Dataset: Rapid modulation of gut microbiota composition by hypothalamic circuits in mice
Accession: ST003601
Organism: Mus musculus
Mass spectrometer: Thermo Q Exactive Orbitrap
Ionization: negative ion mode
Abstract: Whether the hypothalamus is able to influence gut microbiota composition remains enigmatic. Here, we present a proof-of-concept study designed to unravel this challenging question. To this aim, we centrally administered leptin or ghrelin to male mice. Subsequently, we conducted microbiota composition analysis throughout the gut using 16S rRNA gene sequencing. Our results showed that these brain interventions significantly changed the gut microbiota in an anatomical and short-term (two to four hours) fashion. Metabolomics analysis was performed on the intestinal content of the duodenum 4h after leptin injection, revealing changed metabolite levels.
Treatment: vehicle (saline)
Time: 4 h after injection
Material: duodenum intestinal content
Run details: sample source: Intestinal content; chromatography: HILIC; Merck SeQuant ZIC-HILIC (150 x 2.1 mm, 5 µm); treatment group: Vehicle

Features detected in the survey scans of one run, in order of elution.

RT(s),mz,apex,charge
779,301.1306,2.7e5,-
779,248.9221,2.1e5,-
779,268.0786,1.9e5,-
779,194.9471,1.5e5,-
779,192.0345,1.2e5,-
779,423.2753,9.7e4,-
779,174.9479,8.4e4,-
779,116.9299,6.9e4,-
779,130.9586,6.3e4,-
779,118.0241,6.0e4,-
779,360.1528,4.6e4,-
779,246.9876,3.8e4,-
779,174.0028,3.3e4,-
779,162.0572,3.3e4,-
779,221.9032,3.0e4,-
783,131.0474,7.2e5,-
783,288.1200,1.8e5,-
783,437.2517,1.4e5,-
783,259.0221,5.3e4,-
783,249.9423,5.1e4,-
783,184.0734,3.5e4,-
786,233.0782,3.0e5,-
786,363.1521,9.8e4,-
786,133.0197,7.6e4,-
786,154.9293,5.0e4,-
786,500.2473,4.8e4,-
786,135.0519,2.9e4,-
786,238.0206,2.9e4,-
786,178.9782,2.8e4,-
789,317.1468,7.2e4,-
789,157.9773,7.2e4,-
789,73.9707,4.2e4,-
789,180.9320,3.0e4,-
792,246.1096,3.7e5,-
792,493.1717,1.7e5,-
792,377.1679,8.6e4,-
792,119.9482,5.4e4,-
792,73.0297,5.2e4,-
792,162.8404,4.6e4,-
792,187.8618,3.7e4,-
